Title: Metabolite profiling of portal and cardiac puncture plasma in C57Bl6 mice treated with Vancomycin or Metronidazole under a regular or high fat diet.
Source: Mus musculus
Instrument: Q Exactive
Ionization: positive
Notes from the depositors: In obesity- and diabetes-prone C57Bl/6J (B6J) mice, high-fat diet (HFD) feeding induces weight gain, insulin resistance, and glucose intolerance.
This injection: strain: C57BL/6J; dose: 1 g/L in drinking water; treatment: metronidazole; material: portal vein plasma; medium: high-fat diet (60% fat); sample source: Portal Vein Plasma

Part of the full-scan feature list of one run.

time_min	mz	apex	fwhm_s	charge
5.91	523.361	2.6e5	5	-
5.92	245.184	9.4e5	4	1
5.92	348.323	5.6e5	6	1
5.92	246.093	4.0e5	4	1
5.92	226.142	3.7e5	6	1
5.92	602.753	3.2e5	8	-
5.92	570.116	2.3e6	3	1
5.92	80.024	1.0e6	1	-
5.92	654.447	3.5e5	10	-
5.92	323.194	2.4e5	4	-
5.93	495.680	5.2e5	8	3
5.93	549.385	4.5e5	9	-
5.93	443.306	2.5e5	6	-
5.94	216.031	1.2e6	4	1
5.94	284.329	5.2e5	3	1
5.94	130.158	3.3e6	4	-
5.95	230.246	9.6e5	3	1
5.95	331.037	5.2e5	4	-
5.95	224.111	3.0e5	4	-
5.95	369.136	3.4e5	4	-
5.95	231.169	1.3e6	5	1
5.96	530.372	2.7e5	8	-
5.96	81.017	2.2e6	1	-
5.96	583.072	4.1e5	8	3
5.97	474.253	2.3e5	3	1
5.97	785.535	2.3e5	8	1
5.98	80.024	9.4e5	2	-
5.98	530.037	5.3e5	7	-
5.98	81.017	2.2e6	5	-
5.98	339.204	4.9e5	3	1
5.98	705.982	2.8e5	8	1
5.98	87.055	2.5e5	20	-
5.98	314.303	2.3e5	3	1
5.99	144.981	2.5e6	21	-
5.99	146.979	1.5e6	21	-
5.99	529.703	6.4e5	8	-
5.99	494.340	2.8e5	5	2
5.99	574.394	2.4e5	9	2
6.00	509.157	1.2e6	3	1
6.00	218.047	1.0e6	4	1
6.00	129.065	5.3e5	4	-
6.00	705.480	3.7e5	9	-
6.01	564.393	2.8e5	3	3
6.01	282.046	3.2e5	3	-
6.01	756.513	3.1e5	7	-
6.02	414.285	2.8e5	5	2
6.02	217.153	2.4e6	5	1
6.02	630.165	5.2e5	2	1
6.03	274.272	5.7e5	3	1
6.03	584.287	2.6e5	3	1
6.03	182.189	2.2e5	3	-
6.03	353.220	1.5e6	3	1
6.03	510.355	6.3e5	7	-
6.03	563.724	4.7e5	7	3
6.03	617.427	3.2e5	6	-
6.03	676.459	2.9e5	9	-
6.03	757.015	2.6e5	6	2
6.03	465.810	6.1e5	2	1
6.03	186.221	4.4e5	3	1
6.03	135.101	2.3e5	65	-
6.04	202.215	5.3e5	3	1
6.04	391.071	3.1e5	4	-
6.04	617.093	2.7e5	7	-
6.05	773.154	1.1e6	3	1
6.05	96.769	4.9e5	3	-
6.05	510.690	4.5e5	7	-
6.05	409.063	1.2e6	3	1
6.05	139.020	4.2e5	3	-
6.05	598.081	3.3e5	8	-
6.05	103.053	2.5e5	3	-
6.06	545.047	3.1e5	2	-
6.06	625.427	2.9e5	7	2
6.06	676.961	2.4e5	7	-
6.06	193.099	2.2e5	3	-
6.06	425.037	4.2e5	4	1
6.07	231.115	6.1e5	63	-
6.07	545.876	2.6e5	2	-
6.07	704.486	2.2e5	2	-
6.07	163.132	6.5e5	68	-
6.07	131.155	4.2e5	4	-
6.07	465.319	2.9e5	5	-
6.07	302.212	3.2e6	3	1
6.07	81.017	1.9e6	2	-
6.07	686.462	2.7e5	2	1
6.07	727.493	2.6e5	6	1
6.07	143.153	2.6e5	38	-
6.07	285.186	2.4e5	2	-
6.08	597.747	3.7e5	7	1
6.08	598.415	2.9e5	2	-
6.08	112.050	1.8e6	1	-
6.08	544.713	5.7e5	6	-
6.08	140.070	3.1e5	3	-
6.08	145.169	2.6e5	64	-
6.09	139.122	3.2e5	32	-
6.09	545.374	2.7e5	5	-
6.09	183.091	4.5e5	3	1
6.09	171.185	3.9e5	30	-
6.09	491.008	3.7e5	5	3
6.10	250.078	1.1e6	5	1
6.10	172.205	3.6e5	3	-
